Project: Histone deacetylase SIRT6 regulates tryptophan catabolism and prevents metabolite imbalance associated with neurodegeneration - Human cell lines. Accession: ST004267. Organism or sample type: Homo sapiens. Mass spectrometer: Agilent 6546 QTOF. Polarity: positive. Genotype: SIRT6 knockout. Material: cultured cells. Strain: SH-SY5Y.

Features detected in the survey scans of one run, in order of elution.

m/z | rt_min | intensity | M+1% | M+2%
334.222 | 7.78 | 6.9e4 | - | -
609.308 | 7.78 | 4.6e4 | 28 | -
242.109 | 7.78 | 3.0e4 | - | -
283.263 | 7.78 | 2.0e4 | - | -
160.042 | 7.78 | 1.9e4 | - | -
295.129 | 7.80 | 4.6e4 | - | -
317.110 | 7.80 | 4.2e4 | - | -
421.151 | 7.80 | 2.1e4 | - | -
251.091 | 7.80 | 2.0e4 | - | -
569.313 | 7.82 | 1.3e5 | 29 | -
338.168 | 7.82 | 6.7e4 | - | -
150.128 | 7.82 | 4.7e4 | - | -
549.269 | 7.82 | 4.4e4 | - | -
173.079 | 7.82 | 4.2e4 | - | -
316.186 | 7.82 | 3.9e4 | - | -
564.358 | 7.82 | 3.6e4 | - | -
202.086 | 7.82 | 3.2e4 | - | -
257.087 | 7.82 | 2.8e4 | - | -
380.180 | 7.82 | 2.7e4 | - | -
296.151 | 7.82 | 2.6e4 | - | -
450.736 | 7.82 | 2.4e4 | - | -
241.094 | 7.82 | 2.3e4 | - | -
509.220 | 7.82 | 2.2e4 | - | -
245.591 | 7.82 | 2.0e4 | - | -
475.325 | 7.84 | 1.1e5 | 29 | -
500.318 | 7.84 | 4.1e4 | - | -
539.267 | 7.84 | 3.4e4 | - | -
358.197 | 7.84 | 2.8e4 | - | -
513.166 | 7.84 | 1.9e4 | - | -
360.212 | 7.87 | 8.0e4 | - | -
374.228 | 7.87 | 6.9e4 | 20 | 14
259.151 | 7.87 | 2.5e4 | - | -
74.531 | 7.87 | 1.9e4 | - | -
82.026 | 7.87 | 1.8e4 | - | -
73.532 | 7.89 | 9.1e4 | - | -
173.165 | 7.89 | 5.6e4 | - | -
653.335 | 7.89 | 4.2e4 | - | -
463.254 | 7.89 | 3.7e4 | 32 | -
191.154 | 7.89 | 2.9e4 | - | -
253.141 | 7.89 | 2.6e4 | - | -
146.165 | 7.89 | 2.4e4 | - | -
359.228 | 7.89 | 2.4e4 | - | -
199.094 | 7.91 | 1.5e5 | 11 | -
174.112 | 7.91 | 1.0e5 | - | -
323.123 | 7.91 | 6.5e4 | - | -
196.094 | 7.91 | 5.3e4 | - | -
345.105 | 7.91 | 4.5e4 | - | -
134.045 | 7.91 | 3.5e4 | - | -
197.078 | 7.91 | 3.1e4 | - | -
130.065 | 7.91 | 2.7e4 | - | -
518.282 | 7.91 | 2.4e4 | - | -
101.060 | 7.91 | 2.3e4 | - | -
160.097 | 7.93 | 8.7e4 | - | -
613.340 | 7.93 | 6.5e4 | - | -
318.164 | 7.93 | 5.6e4 | - | -
258.170 | 7.93 | 5.0e4 | - | -
412.209 | 7.93 | 3.3e4 | - | -
583.293 | 7.93 | 2.5e4 | - | -
399.258 | 7.93 | 2.4e4 | - | -
337.176 | 7.93 | 2.1e4 | - | -
210.110 | 7.95 | 8.8e4 | - | -
868.367 | 7.95 | 6.7e4 | 95 | -
188.128 | 7.95 | 4.8e4 | - | -
272.129 | 7.95 | 4.5e4 | - | -
287.100 | 7.95 | 4.5e4 | - | -
167.154 | 7.95 | 4.4e4 | - | -
879.358 | 7.95 | 3.7e4 | 90 | -
344.254 | 7.95 | 2.1e4 | - | -
170.118 | 7.95 | 2.0e4 | - | -
818.948 | 7.97 | 1.6e5 | - | -
744.771 | 7.97 | 1.5e5 | - | -
744.589 | 7.97 | 1.5e5 | - | -
819.248 | 7.97 | 1.5e5 | - | -
744.681 | 7.97 | 1.4e5 | - | -
744.863 | 7.97 | 1.2e5 | - | -
818.847 | 7.97 | 1.1e5 | 103 | -
909.718 | 7.97 | 9.0e4 | 171 | -
744.954 | 7.97 | 9.0e4 | - | -
819.448 | 7.97 | 7.6e4 | - | -
745.045 | 7.97 | 7.5e4 | - | -
288.068 | 7.97 | 7.2e4 | - | -
682.708 | 7.97 | 5.4e4 | - | -
744.407 | 7.97 | 4.8e4 | - | -
682.624 | 7.97 | 4.7e4 | 79 | -
682.541 | 7.97 | 3.5e4 | 142 | -
281.096 | 7.97 | 3.2e4 | - | -
821.345 | 7.97 | 2.8e4 | - | -
821.445 | 7.97 | 2.8e4 | - | -
912.491 | 7.97 | 2.5e4 | - | -
457.265 | 7.97 | 2.4e4 | - | -
912.160 | 7.97 | 2.0e4 | 109 | -
912.271 | 7.97 | 2.0e4 | 120 | -
746.770 | 7.97 | 2.0e4 | - | -
755.139 | 7.97 | 1.9e4 | - | -
821.045 | 7.97 | 1.9e4 | 85 | -
909.941 | 7.99 | 1.6e5 | - | -
909.829 | 7.99 | 1.4e5 | 99 | -
744.498 | 7.99 | 9.5e4 | - | -
910.275 | 7.99 | 9.3e4 | - | -
145.134 | 7.99 | 8.9e4 | - | -
682.791 | 7.99 | 4.9e4 | - | -
818.747 | 7.99 | 4.8e4 | 33 | -
819.549 | 7.99 | 4.6e4 | - | -
909.606 | 7.99 | 4.6e4 | - | -
952.520 | 7.99 | 4.1e4 | 90 | -
745.136 | 7.99 | 4.0e4 | - | -
912.382 | 7.99 | 3.0e4 | - | -
830.552 | 7.99 | 2.7e4 | - | -
745.228 | 7.99 | 2.6e4 | - | -
714.476 | 7.99 | 2.6e4 | 141 | -
830.450 | 7.99 | 2.5e4 | - | -
336.184 | 7.99 | 2.4e4 | - | -
821.145 | 7.99 | 2.2e4 | 62 | -
755.047 | 7.99 | 2.1e4 | - | -
271.115 | 7.99 | 2.1e4 | - | -
952.966 | 7.99 | 2.0e4 | - | -
803.845 | 7.99 | 2.0e4 | 95 | -
922.612 | 7.99 | 2.0e4 | - | -
746.679 | 7.99 | 1.9e4 | - | -
683.042 | 7.99 | 1.8e4 | - | -
783.175 | 8.01 | 1.2e5 | 38 | -
160.043 | 8.01 | 8.9e4 | - | -
360.213 | 8.01 | 8.5e4 | 21 | -
857.470 | 8.01 | 6.4e4 | - | -
237.157 | 8.01 | 6.3e4 | - | -
857.370 | 8.01 | 5.9e4 | - | -
779.611 | 8.01 | 5.8e4 | - | -
779.520 | 8.01 | 5.5e4 | - | -
779.701 | 8.01 | 5.2e4 | - | -
952.633 | 8.01 | 5.1e4 | - | -
779.793 | 8.01 | 5.1e4 | - | -
779.428 | 8.01 | 4.8e4 | - | -
602.157 | 8.01 | 4.8e4 | - | -
857.570 | 8.01 | 4.4e4 | - | -
805.156 | 8.01 | 4.3e4 | - | -
857.270 | 8.01 | 4.1e4 | 63 | -
905.918 | 8.01 | 4.1e4 | - | -
714.727 | 8.01 | 3.8e4 | - | -
952.408 | 8.01 | 3.8e4 | 114 | -
714.643 | 8.01 | 3.7e4 | - | -
830.845 | 8.01 | 3.6e4 | - | -
340.178 | 8.01 | 3.5e4 | - | -
714.561 | 8.01 | 3.2e4 | 101 | -
779.337 | 8.01 | 3.1e4 | - | -
857.169 | 8.01 | 3.0e4 | 142 | -
821.246 | 8.01 | 2.9e4 | - | -
830.254 | 8.01 | 2.5e4 | 198 | -
819.649 | 8.01 | 2.4e4 | - | -
711.865 | 8.01 | 2.3e4 | - | -
714.978 | 8.01 | 2.2e4 | - | -
779.975 | 8.01 | 2.0e4 | - | -
241.109 | 8.03 | 1.2e5 | - | -
495.238 | 8.03 | 5.9e4 | - | -
481.211 | 8.03 | 5.7e4 | - | -
766.777 | 8.03 | 5.4e4 | - | -
830.425 | 8.03 | 5.4e4 | 96 | -
830.507 | 8.03 | 4.9e4 | - | -
766.701 | 8.03 | 4.8e4 | - | -
266.615 | 8.03 | 4.7e4 | - | -
766.932 | 8.03 | 4.7e4 | - | -
766.623 | 8.03 | 4.6e4 | - | -
830.346 | 8.03 | 4.6e4 | 112 | -
712.080 | 8.03 | 3.7e4 | - | -
712.009 | 8.03 | 3.5e4 | - | -
905.826 | 8.03 | 3.4e4 | - | -
996.506 | 8.03 | 3.4e4 | - | -
766.547 | 8.03 | 3.3e4 | - | -
996.408 | 8.03 | 3.2e4 | - | -
996.608 | 8.03 | 3.1e4 | - | -
906.099 | 8.03 | 3.1e4 | - | -
906.191 | 8.03 | 3.0e4 | - | -
245.186 | 8.03 | 2.9e4 | - | -
712.222 | 8.03 | 2.9e4 | - | -
712.151 | 8.03 | 2.9e4 | - | -
767.009 | 8.03 | 2.9e4 | - | -
779.884 | 8.03 | 2.9e4 | - | -
267.118 | 8.03 | 2.8e4 | - | -
996.307 | 8.03 | 2.7e4 | 66 | -
767.087 | 8.03 | 2.3e4 | - | -
996.207 | 8.03 | 2.1e4 | 126 | -
906.282 | 8.03 | 2.0e4 | - | -
712.295 | 8.03 | 1.9e4 | - | -
232.037 | 8.05 | 1.5e5 | - | -
76.039 | 8.05 | 1.0e5 | - | -
238.045 | 8.05 | 8.0e4 | - | -
251.137 | 8.05 | 6.0e4 | - | -
429.270 | 8.05 | 5.3e4 | - | -
488.115 | 8.05 | 4.9e4 | - | -
766.855 | 8.05 | 4.8e4 | - | -
508.753 | 8.05 | 4.7e4 | - | -
906.008 | 8.05 | 3.9e4 | - | -
711.937 | 8.05 | 3.0e4 | - | -
905.734 | 8.05 | 2.4e4 | - | -
195.098 | 8.05 | 2.1e4 | - | -
586.308 | 8.07 | 2.7e4 | - | -
892.707 | 8.07 | 2.0e4 | - | -
892.597 | 8.07 | 1.9e4 | - | -
660.131 | 8.07 | 1.9e4 | - | -
196.094 | 8.10 | 1.4e5 | - | -
299.100 | 8.10 | 1.3e5 | - | -
